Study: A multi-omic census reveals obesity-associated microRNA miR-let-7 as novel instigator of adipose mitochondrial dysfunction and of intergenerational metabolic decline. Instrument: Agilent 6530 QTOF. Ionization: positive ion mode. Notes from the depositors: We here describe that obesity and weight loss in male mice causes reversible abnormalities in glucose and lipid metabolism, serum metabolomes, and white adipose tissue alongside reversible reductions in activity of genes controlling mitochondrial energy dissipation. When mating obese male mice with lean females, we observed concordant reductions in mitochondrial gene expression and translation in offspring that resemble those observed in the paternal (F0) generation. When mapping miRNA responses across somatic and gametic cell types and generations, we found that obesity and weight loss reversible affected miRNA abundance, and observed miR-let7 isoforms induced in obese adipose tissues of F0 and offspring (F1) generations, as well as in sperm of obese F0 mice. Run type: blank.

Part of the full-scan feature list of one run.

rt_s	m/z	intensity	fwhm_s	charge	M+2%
399	501.164	1.1e4	4	1	17
400	485.189	2.3e4	3	1	8
400	480.234	1.5e4	3	1	8
401	337.235	9.3e3	4	1	-
402	337.105	5.0e3	2	-	-
404	323.164	3.9e3	5	1	-
404	307.188	2.1e4	5	1	-
404	302.233	9.2e3	5	1	-
404	285.206	3.6e3	5	1	-
406	363.216	4.0e3	3	1	-
407	209.155	4.4e3	2	1	-
408	340.390	4.9e3	2	1	-
408	382.440	3.8e3	2	1	-
411	101.076	8.9e3	101	-	-
412	200.203	7.9e3	2	-	-
412	354.285	4.5e3	2	-	-
413	60.046	5.7e3	75	-	-
414	327.078	4.9e3	2	-	-
415	943.991	7.9e3	88	-	-
418	267.173	2.2e5	2	1	2
418	289.154	4.7e4	2	1	-
418	211.110	4.2e4	2	1	-
418	98.985	4.2e4	2	-	-
418	155.047	1.8e4	2	1	-
418	533.336	9.5e3	2	1	-
418	312.231	4.8e3	2	1	-
418	493.147	4.5e3	2	-	-
419	452.518	4.1e3	2	1	-
420	243.136	8.5e3	2	-	-
420	90.977	4.0e3	80	-	-
420	368.425	2.1e4	3	1	4
423	313.235	6.3e3	4	-	-
423	352.317	4.6e3	3	1	-
423	357.262	3.8e3	5	-	-
424	64.017	3.7e4	108	-	-
424	308.280	4.8e3	4	1	-
428	335.221	6.7e3	4	1	-
428	330.263	3.6e3	4	-	-
433	383.204	1.1e5	2	1	3
433	361.222	4.1e4	2	1	5
433	378.249	1.6e4	2	1	-
433	399.179	1.4e4	2	1	-
433	396.331	4.0e3	3	1	-
433	259.155	3.8e3	2	-	-
435	100.076	6.2e4	121	-	-
435	102.128	1.6e4	80	-	-
435	186.981	3.9e3	4	-	-
435	144.982	1.1e5	49	1	44
435	103.956	3.1e4	4	1	41
435	184.985	9.2e3	3	-	-
435	227.126	4.6e3	6	-	-
435	143.959	3.5e3	3	-	-
436	279.160	1.6e4	3	1	-
436	205.086	4.9e3	3	-	-
437	233.194	1.4e4	2	1	-
445	854.582	5.7e3	3	1	16
446	810.557	1.4e4	3	1	15
446	815.513	4.3e3	3	1	18
447	766.531	2.0e4	3	1	14
447	771.487	5.5e3	3	1	-
448	722.505	2.0e4	3	1	11
448	727.461	4.7e3	3	1	15
449	678.478	1.6e4	3	1	14
450	683.435	3.6e3	4	1	18
451	634.453	1.3e4	4	1	11
451	425.215	2.1e4	2	1	-
451	403.233	1.3e4	2	1	-
451	590.426	8.4e3	3	1	10
452	546.400	5.7e3	3	1	-
454	458.340	3.6e3	3	-	-
459	121.139	4.3e3	12	-	-
462	899.441	9.0e3	6	1	-
462	894.486	6.4e3	6	1	20
465	130.159	6.0e3	75	1	-
466	251.049	4.4e3	2	-	-
468	424.363	3.9e3	6	-	-
470	398.233	1.1e4	3	1	-
471	380.338	4.7e3	5	1	-
472	226.952	4.2e3	58	-	-
473	600.468	3.7e3	3	1	-
474	556.441	4.8e3	3	1	12
475	512.415	6.0e3	3	1	-
475	327.382	5.1e3	54	-	-
476	427.249	3.6e3	4	-	-
476	468.390	7.9e3	3	-	-
476	473.343	4.8e3	2	1	-
477	341.267	2.1e4	2	1	4
477	336.311	1.7e4	3	1	-
477	385.293	1.7e4	3	1	-
477	380.337	1.5e4	3	1	-
477	424.364	1.2e4	3	1	-
477	429.319	9.5e3	2	1	-
477	319.285	7.5e3	3	1	-
477	363.311	5.4e3	2	-	-
477	381.339	4.1e3	3	-	-
479	457.274	5.2e3	101	1	-
481	433.331	1.4e4	26	-	-
481	419.317	6.1e5	50	1	5
481	127.148	1.2e4	50	1	-
481	275.165	1.2e4	49	1	-
481	293.175	8.0e3	52	1	6
481	71.086	7.1e3	26	-	-
481	149.024	1.6e4	53	1	-
481	85.102	4.8e3	50	-	-
481	447.346	4.2e3	31	1	-
482	434.334	4.5e3	20	-	-
489	64.082	3.6e3	6	-	-
489	226.952	1.5e4	5	-	-
489	430.914	4.8e3	5	-	-
490	362.927	4.7e3	5	-	-
490	498.903	3.7e3	5	-	-
491	243.941	5.8e3	2	-	-
491	175.953	4.2e3	3	-	-
492	859.602	1.4e4	10	1	23
492	192.944	9.5e3	2	-	-
492	181.949	4.0e3	3	-	-
492	441.297	6.3e4	10	1	-
492	107.967	4.9e4	2	-	-
492	443.321	6.2e3	2	-	-
492	260.931	4.7e3	2	-	-
492	399.306	5.2e3	3	1	-
492	355.280	5.0e3	2	1	-
492	162.907	4.2e3	2	-	-
493	64.016	1.3e5	8	1	-
493	158.964	2.1e4	6	1	-
493	227.125	4.9e3	9	-	-
493	261.130	4.5e3	4	1	-
493	80.948	1.5e4	2	-	-
493	217.103	1.0e4	2	1	-
493	82.945	4.5e3	2	-	-
493	216.923	7.4e3	2	-	-
494	311.124	2.0e4	1	1	-
494	379.111	6.5e3	1	1	-
494	343.130	8.5e3	2	1	-
494	447.097	4.0e3	1	1	-
495	90.977	4.9e4	4	-	-
495	294.939	1.1e4	6	1	-
495	226.952	6.6e4	5	1	-
495	362.926	1.8e4	6	1	3
495	498.900	1.6e4	5	1	-
495	634.875	1.2e4	4	1	-
495	702.863	1.1e4	4	-	-
495	838.837	8.9e3	4	1	-
495	906.824	7.4e3	4	-	-
495	974.812	6.6e3	3	-	-
495	566.888	1.5e4	5	1	5
495	770.849	9.3e3	4	1	6
495	1042.799	5.6e3	3	1	10
496	430.913	1.9e4	6	1	-
496	215.126	5.3e3	3	-	-
496	425.134	8.4e3	4	1	11
496	493.122	6.6e3	4	1	11
497	357.147	1.6e4	4	1	-
497	242.926	4.8e3	7	-	-
497	561.109	4.3e3	4	1	13
498	922.010	4.3e4	4	1	3
499	371.163	8.3e3	2	1	-
499	130.159	7.1e3	3	1	-
499	439.152	4.2e3	2	1	-
500	182.190	3.9e3	2	1	-
500	228.269	2.1e4	2	1	-
500	406.203	9.1e3	2	1	-
500	340.358	8.5e3	2	1	-
500	304.300	4.6e3	2	1	-
500	274.274	3.9e3	2	1	-
500	256.300	2.0e4	2	1	-
500	342.373	6.5e3	2	1	-
501	326.379	6.0e4	2	1	-
501	284.332	1.1e4	2	-	-
505	419.317	3.7e5	68	-	-
505	421.322	1.8e4	68	-	-
505	275.165	8.5e3	66	-	-
505	293.175	5.3e3	67	-	-
505	430.914	3.9e3	24	-	-
506	420.319	1.1e5	68	-	-
506	143.033	1.8e4	2	1	-
506	127.148	8.2e3	68	1	-
507	149.023	1.3e4	63	-	-
507	71.086	4.5e3	71	-	-
509	85.102	3.7e3	47	-	-
517	368.424	9.1e3	4	1	-
521	105.954	7.0e3	78	-	-
521	468.419	4.1e3	5	1	11
528	433.331	1.9e4	66	-	-
530	144.982	6.0e4	78	-	-
530	434.334	6.4e3	62	-	-
531	103.956	1.6e4	78	-	-
531	146.980	2.7e4	78	-	-
545	101.075	7.2e3	79	-	-
548	102.128	1.5e4	67	-	-
549	943.991	8.2e3	6	1	-
549	121.140	4.8e3	74	-	-
570	184.986	1.0e5	8	1	38
570	145.957	1.3e4	8	-	-
570	188.979	5.9e3	8	-	-
570	100.960	3.6e3	8	-	-
571	143.959	3.7e4	8	-	-
571	99.969	2.1e4	8	-	-
571	140.995	1.2e4	9	-	-
571	98.962	9.6e3	9	-	-
